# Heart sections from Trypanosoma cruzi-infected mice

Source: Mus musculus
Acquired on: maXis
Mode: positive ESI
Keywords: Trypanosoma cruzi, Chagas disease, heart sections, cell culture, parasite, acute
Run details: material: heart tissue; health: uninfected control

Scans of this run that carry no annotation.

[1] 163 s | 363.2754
(75.031,10),
(91.057,11),
(121.017,10),
(137.011,29),
(153.005,20),
(155.021,43),
(155.091,10),
(171.017,100),
(172.016,9),
(189.028,10)

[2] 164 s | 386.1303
(105.072,64),
(106.067,43),
(123.081,56),
(133.070,47),
(153.006,62),
(171.016,56),
(184.077,47),
(215.098,52),
(229.113,100),
(386.127,54)

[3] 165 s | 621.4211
(86.101,21),
(104.110,8),
(123.083,7),
(125.005,20),
(137.100,4),
(181.088,4),
(184.076,63),
(185.079,6),
(619.408,10),
(621.420,100)

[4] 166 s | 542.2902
(81.073,22),
(86.100,48),
(91.057,37),
(93.073,14),
(105.074,15),
(125.001,37),
(129.075,13),
(155.090,15),
(184.077,100),
(540.269,16)

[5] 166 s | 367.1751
(79.057,40),
(81.075,25),
(85.033,100),
(91.057,39),
(105.074,21),
(107.052,22),
(109.066,26),
(119.090,18),
(125.004,24),
(184.076,48)

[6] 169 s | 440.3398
(84.083,8),
(85.031,100),
(86.099,6),
(91.056,8),
(95.089,6),
(137.098,6),
(144.106,12),
(437.200,9),
(438.197,35),
(440.341,56)

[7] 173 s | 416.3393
(84.083,14),
(85.031,100),
(91.058,11),
(104.064,16),
(105.073,38),
(107.090,12),
(119.088,63),
(133.068,74),
(134.070,10),
(416.341,45)

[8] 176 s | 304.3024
(86.098,4),
(91.057,100),
(92.062,7),
(159.076,3),
(190.966,4),
(212.240,29),
(213.243,3),
(302.271,3),
(302.298,4),
(304.303,27)

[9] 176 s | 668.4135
(86.100,28),
(98.987,3),
(104.112,2),
(125.003,23),
(184.076,100),
(185.079,5),
(580.363,2)

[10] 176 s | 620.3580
(86.100,38),
(98.987,3),
(104.111,2),
(125.003,34),
(184.077,100),
(185.080,7),
(620.353,5)

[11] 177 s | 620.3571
(86.100,34),
(95.090,4),
(98.986,3),
(104.109,3),
(125.003,36),
(143.014,3),
(184.076,100),
(185.078,4),
(361.277,3),
(620.350,5)

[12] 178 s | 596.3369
(81.038,3),
(86.100,37),
(98.987,4),
(104.110,2),
(125.003,33),
(143.014,3),
(184.076,100),
(185.080,7),
(596.340,7)

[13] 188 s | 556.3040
(79.058,90),
(81.037,39),
(81.073,35),
(91.057,92),
(93.072,36),
(95.052,33),
(95.088,44),
(105.073,51),
(119.090,46),
(415.288,100)

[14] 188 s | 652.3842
(81.037,10),
(81.073,3),
(86.100,30),
(98.988,3),
(104.110,3),
(125.003,26),
(184.076,100),
(185.079,5),
(461.331,7)

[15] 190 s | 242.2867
(85.104,6),
(95.052,7),
(157.102,8),
(242.290,100)

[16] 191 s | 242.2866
(85.105,11),
(95.090,6),
(109.105,7),
(157.066,6),
(205.122,6),
(242.287,100)

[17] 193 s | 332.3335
(91.058,100),
(119.087,13),
(212.236,2),
(240.272,20),
(241.277,4),
(330.316,2),
(332.332,32)

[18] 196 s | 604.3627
(79.058,7),
(85.032,5),
(86.100,33),
(98.987,6),
(109.069,21),
(125.003,30),
(184.076,100),
(463.345,20),
(464.348,7),
(604.363,6)

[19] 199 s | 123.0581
(78.035,8),
(80.052,100),
(105.041,5),
(123.058,72)

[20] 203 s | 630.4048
(79.058,3),
(86.100,37),
(87.104,3),
(98.988,5),
(104.110,3),
(109.068,4),
(125.003,29),
(184.076,100),
(185.080,6),
(489.359,3)

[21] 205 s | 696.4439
(81.037,8),
(86.100,33),
(98.986,2),
(104.111,3),
(125.003,25),
(184.076,100),
(185.079,8),
(503.374,8),
(504.377,2),
(646.409,4)

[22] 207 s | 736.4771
(86.100,17),
(125.003,19),
(184.076,100),
(185.079,5),
(686.441,4)

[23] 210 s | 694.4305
(81.038,12),
(81.074,3),
(86.100,25),
(104.110,3),
(125.003,30),
(184.076,100),
(185.079,7),
(439.347,4),
(503.374,11),
(504.377,4)

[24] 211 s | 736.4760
(86.100,26),
(104.111,3),
(125.003,21),
(184.076,100),
(185.080,9),
(686.440,3)

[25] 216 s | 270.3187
(81.075,8),
(82.068,13),
(95.085,13),
(111.083,12),
(145.082,9),
(226.258,8),
(270.319,100)

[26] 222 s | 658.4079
(81.037,3),
(86.100,27),
(98.987,3),
(104.109,3),
(125.003,29),
(143.013,3),
(184.076,100),
(185.080,6),
(503.373,3),
(658.408,3)

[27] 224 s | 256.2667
(81.048,11),
(85.105,8),
(88.078,17),
(102.093,15),
(112.082,9),
(137.068,7),
(156.140,6),
(156.176,8),
(172.173,17),
(256.266,100)

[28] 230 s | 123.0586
(80.053,100),
(96.047,20),
(123.059,99)

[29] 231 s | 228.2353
(91.060,13),
(95.053,9),
(98.103,10),
(101.064,9),
(106.065,10),
(109.105,12),
(193.119,9),
(197.088,12),
(197.209,10),
(228.234,100)

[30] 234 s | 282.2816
(81.074,100),
(83.090,36),
(91.056,39),
(95.089,27),
(97.104,42),
(105.073,34),
(107.092,21),
(109.104,40),
(120.091,19),
(121.106,37)

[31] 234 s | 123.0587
(78.036,9),
(80.051,24),
(81.075,6),
(95.086,9),
(106.030,8),
(123.058,100)

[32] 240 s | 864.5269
(86.100,20),
(125.003,15),
(184.076,100),
(185.080,4)

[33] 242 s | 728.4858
(86.100,30),
(87.104,2),
(98.986,2),
(125.003,25),
(184.077,100),
(185.079,5),
(728.486,4)

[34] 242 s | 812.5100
(79.058,3),
(86.100,20),
(93.074,3),
(98.987,4),
(105.071,2),
(117.073,2),
(125.003,14),
(129.072,2),
(184.076,100),
(185.080,6)

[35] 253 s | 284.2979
(79.058,9),
(81.075,14),
(85.108,12),
(88.080,9),
(93.071,13),
(97.098,9),
(135.120,16),
(138.131,9),
(247.255,15),
(284.296,100)

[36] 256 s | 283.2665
(79.056,34),
(81.072,39),
(83.088,76),
(91.058,51),
(93.073,100),
(116.112,73),
(152.088,63),
(174.998,54),
(181.160,42),
(228.235,52)

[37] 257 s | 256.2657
(84.082,20),
(89.063,5),
(130.125,6),
(133.106,4),
(211.232,6),
(213.071,4),
(238.251,6),
(256.267,100)

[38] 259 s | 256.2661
(77.008,2),
(84.084,16),
(97.093,2),
(98.099,5),
(111.116,2),
(125.007,4),
(186.192,2),
(238.257,5),
(256.267,100)

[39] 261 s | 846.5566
(86.100,20),
(104.110,2),
(125.003,15),
(184.076,100),
(185.079,6)

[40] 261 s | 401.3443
(81.072,77),
(95.090,60),
(109.104,24),
(125.003,16),
(131.089,21),
(135.119,23),
(175.115,23),
(213.166,16),
(383.343,16),
(401.343,100)

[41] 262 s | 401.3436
(81.073,61),
(93.073,47),
(95.090,100),
(125.004,49),
(131.086,24),
(147.119,44),
(175.121,26),
(184.071,36),
(213.167,29),
(401.343,85)

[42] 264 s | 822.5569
(79.058,2),
(81.074,2),
(86.100,18),
(91.058,2),
(125.003,14),
(184.076,100),
(185.080,5)

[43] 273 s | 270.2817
(83.088,11),
(97.098,15),
(143.000,11),
(208.112,8),
(270.280,100)

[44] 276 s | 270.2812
(79.056,15),
(84.086,28),
(85.104,4),
(98.103,12),
(107.086,13),
(109.067,7),
(177.092,13),
(268.273,11),
(270.282,100)

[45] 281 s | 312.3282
(81.074,5),
(88.079,18),
(92.052,14),
(93.963,3),
(102.095,4),
(141.055,4),
(149.130,4),
(156.083,6),
(177.012,2),
(312.328,100)

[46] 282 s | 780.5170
(79.057,8),
(86.099,23),
(91.058,6),
(93.073,4),
(95.089,5),
(125.003,17),
(131.088,4),
(143.088,4),
(184.076,100),
(185.081,5)

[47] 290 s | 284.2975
(79.057,9),
(81.072,3),
(83.088,4),
(84.084,21),
(95.088,3),
(187.072,3),
(224.243,4),
(266.278,3),
(282.728,3),
(284.298,100)

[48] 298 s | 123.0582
(78.035,13),
(79.045,9),
(80.052,67),
(83.067,13),
(96.049,17),
(106.037,18),
(123.059,100)

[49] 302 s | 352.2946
(80.052,8),
(81.062,18),
(82.068,27),
(86.099,51),
(96.083,11),
(98.988,34),
(108.086,9),
(125.004,100),
(184.077,57),
(264.270,33)

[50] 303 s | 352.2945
(79.057,8),
(82.069,36),
(86.100,100),
(95.078,7),
(96.083,11),
(98.988,43),
(125.002,52),
(184.076,93),
(185.079,8),
(264.270,10)

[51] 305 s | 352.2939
(79.057,17),
(82.068,47),
(86.100,38),
(87.104,11),
(96.086,13),
(98.988,66),
(104.112,26),
(125.002,93),
(184.077,100),
(264.273,64)

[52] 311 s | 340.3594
(81.074,3),
(86.063,2),
(86.098,2),
(88.078,18),
(102.093,8),
(116.107,2),
(125.003,3),
(137.139,2),
(144.141,3),
(340.360,100)

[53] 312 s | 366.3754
(79.058,44),
(81.072,26),
(83.089,52),
(93.074,45),
(124.116,21),
(128.108,29),
(149.134,25),
(184.077,25),
(349.347,25),
(366.375,100)

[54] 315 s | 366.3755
(81.074,22),
(83.089,100),
(95.087,20),
(97.066,25),
(97.106,30),
(100.076,17),
(125.001,20),
(163.151,20),
(240.237,20),
(366.378,62)

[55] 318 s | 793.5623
(79.058,8),
(81.073,8),
(86.100,24),
(91.057,8),
(95.089,8),
(125.003,20),
(184.076,100),
(185.079,10),
(648.508,9),
(649.517,13)

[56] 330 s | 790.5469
(81.074,4),
(86.100,24),
(91.057,4),
(95.088,3),
(125.003,18),
(184.077,100),
(185.080,6),
(647.502,4),
(649.522,8),
(650.523,4)

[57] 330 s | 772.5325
(79.057,7),
(81.073,7),
(86.100,22),
(91.057,10),
(93.073,9),
(125.002,15),
(131.089,6),
(184.077,100),
(185.077,9),
(385.276,13)

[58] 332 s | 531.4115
(77.009,33),
(79.007,6),
(83.092,6),
(86.992,8),
(105.004,100),
(106.010,8),
(241.217,9),
(273.170,6),
(273.189,8),
(531.409,16)

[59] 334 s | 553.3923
(159.069,7),
(312.173,11),
(313.188,100),
(314.194,13),
(315.166,4),
(550.373,5),
(553.393,53)

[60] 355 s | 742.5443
(79.058,5),
(81.073,7),
(86.100,24),
(93.073,5),
(95.089,6),
(125.003,20),
(184.076,100),
(185.080,6),
(601.519,9),
(602.520,4)

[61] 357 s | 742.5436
(81.073,6),
(86.100,21),
(91.057,6),
(95.088,6),
(125.002,20),
(184.077,100),
(185.081,5),
(599.505,4),
(601.522,8),
(602.525,6)

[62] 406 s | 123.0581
(80.053,100),
(95.076,8),
(107.049,9),
(123.058,74)

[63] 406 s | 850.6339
(86.099,19),
(125.003,14),
(184.077,100),
(185.080,8),
(850.622,3)

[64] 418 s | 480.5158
(88.038,5),
(102.095,7),
(111.083,4),
(228.238,9),
(256.266,11),
(257.265,4),
(313.342,4),
(411.465,6),
(478.501,6),
(480.517,100)

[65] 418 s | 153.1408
(83.065,14),
(110.073,6),
(112.102,12),
(153.142,100)

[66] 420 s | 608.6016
(82.068,18),
(86.099,12),
(125.004,9),
(184.076,25),
(250.253,20),
(252.272,15),
(264.271,100),
(265.275,19),
(282.283,15),
(590.591,8)

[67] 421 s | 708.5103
(327.080,72),
(383.143,58),
(384.147,21),
(439.204,89),
(440.208,25),
(495.267,100),
(496.269,26),
(551.328,39),
(607.393,38),
(663.452,33)

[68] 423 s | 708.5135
(251.050,20),
(327.079,54),
(383.143,89),
(439.205,71),
(440.210,19),
(495.268,100),
(496.271,26),
(551.329,46),
(607.395,44),
(663.459,22)

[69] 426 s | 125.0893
(83.063,100),
(107.060,24),
(125.090,29)

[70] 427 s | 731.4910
(86.100,23),
(95.089,3),
(104.111,3),
(125.003,28),
(184.076,100),
(185.079,7),
(495.262,4),
(686.436,11),
(687.444,15),
(688.447,3)

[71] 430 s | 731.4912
(86.100,24),
(125.003,19),
(184.076,100),
(185.077,5),
(686.444,7),
(687.445,4)

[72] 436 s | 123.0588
(78.033,4),
(80.054,100),
(83.065,36),
(97.053,13),
(107.067,9),
(123.058,82)

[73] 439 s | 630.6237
(79.058,10),
(82.068,19),
(91.057,15),
(95.088,11),
(262.255,72),
(263.260,9),
(264.271,100),
(265.273,22),
(282.283,12),
(630.620,11)

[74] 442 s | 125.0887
(83.063,42),
(84.061,100),
(108.064,35)

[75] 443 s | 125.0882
(83.065,54),
(84.061,41),
(125.086,100)

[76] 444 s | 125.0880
(78.038,25),
(83.063,61),
(84.050,18),
(90.038,30),
(96.074,10),
(109.065,18),
(125.087,100)

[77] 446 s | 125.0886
(78.036,19),
(79.053,15),
(81.050,17),
(83.063,100),
(84.067,19),
(107.063,19),
(125.089,82)

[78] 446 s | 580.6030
(81.073,9),
(86.099,32),
(125.003,25),
(184.076,90),
(266.289,9),
(268.302,100),
(269.305,20),
(312.331,20),
(562.584,11),
(580.611,11)

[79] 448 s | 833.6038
(81.074,2),
(86.100,19),
(125.002,15),
(184.076,100),
(185.080,6),
(833.607,13)

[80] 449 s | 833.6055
(86.100,23),
(125.003,12),
(184.076,100),
(185.080,4),
(833.605,13)

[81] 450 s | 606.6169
(81.074,21),
(86.099,16),
(95.088,11),
(125.003,20),
(184.076,44),
(264.272,42),
(266.287,100),
(267.291,16),
(340.361,18),
(588.604,14)

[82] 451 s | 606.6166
(82.068,18),
(86.100,17),
(125.003,27),
(184.075,47),
(264.273,79),
(265.275,17),
(266.286,100),
(267.292,17),
(340.361,28),
(606.615,18)

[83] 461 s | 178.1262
(91.056,100),
(92.060,16),
(109.078,16),
(113.092,5),
(119.052,50),
(120.058,23),
(135.054,11),
(161.072,10)

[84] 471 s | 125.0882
(83.064,97),
(84.057,45),
(107.063,51),
(125.087,100)

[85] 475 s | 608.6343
(83.090,14),
(86.099,11),
(125.004,11),
(184.076,58),
(268.303,100),
(269.303,24),
(340.359,22),
(341.367,8),
(590.630,8),
(608.638,16)

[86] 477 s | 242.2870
(77.041,17),
(97.105,29),
(113.016,30),
(129.050,13),
(130.961,14),
(133.094,22),
(145.076,15),
(163.064,18),
(199.090,12),
(242.287,100)

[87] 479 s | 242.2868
(81.031,16),
(85.106,10),
(129.052,32),
(159.085,10),
(172.065,15),
(199.089,13),
(212.110,13),
(223.166,10),
(226.084,11),
(242.288,100)

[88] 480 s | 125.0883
(81.050,22),
(83.064,100),
(84.047,22),
(84.067,15),
(107.060,61)

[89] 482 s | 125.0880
(82.057,20),
(83.054,33),
(107.067,45),
(108.068,18),
(125.090,100)

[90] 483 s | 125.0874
(83.063,71),
(84.048,11),
(107.066,26),
(109.077,9),
(125.084,100)

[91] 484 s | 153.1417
(84.059,7),
(97.081,9),
(98.086,8),
(108.087,9),
(110.074,10),
(147.927,8),
(153.141,100)

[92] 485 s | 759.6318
(86.100,20),
(104.111,3),
(125.003,16),
(184.076,100),
(185.079,6)

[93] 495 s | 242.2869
(108.062,14),
(113.020,12),
(123.086,17),
(131.063,13),
(156.081,10),
(160.093,12),
(172.084,14),
(200.075,13),
(225.152,15),
(242.287,100)

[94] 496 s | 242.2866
(107.052,14),
(111.042,13),
(133.069,5),
(163.092,21),
(171.088,23),
(174.064,15),
(199.225,12),
(223.167,12),
(225.118,12),
(242.289,100)

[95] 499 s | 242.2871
(82.055,9),
(85.104,12),
(129.049,47),
(145.045,10),
(163.122,7),
(200.090,9),
(200.112,18),
(203.119,8),
(228.098,9),
(242.286,100)

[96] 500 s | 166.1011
(80.053,8),
(106.067,7),
(121.079,9),
(122.088,9),
(123.093,8),
(124.090,100),
(125.084,21),
(141.045,8),
(148.088,8),
(166.102,11)

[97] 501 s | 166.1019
(83.065,23),
(105.049,5),
(109.083,8),
(120.057,7),
(123.098,9),
(124.089,100),
(125.094,10),
(149.097,8),
(166.100,12)

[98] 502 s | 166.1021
(83.063,43),
(114.928,10),
(123.058,7),
(123.831,5),
(124.090,100),
(125.089,6),
(136.104,5),
(140.989,9),
(149.076,7),
(166.099,18)

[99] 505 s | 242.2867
(105.043,10),
(113.019,9),
(120.086,12),
(129.053,8),
(144.060,10),
(145.048,20),
(146.073,8),
(157.094,12),
(224.109,9),
(242.288,100)

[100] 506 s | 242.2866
(102.036,9),
(106.070,8),
(129.050,7),
(134.073,10),
(138.131,8),
(145.055,9),
(158.075,7),
(188.122,5),
(199.231,7),
(242.284,100)
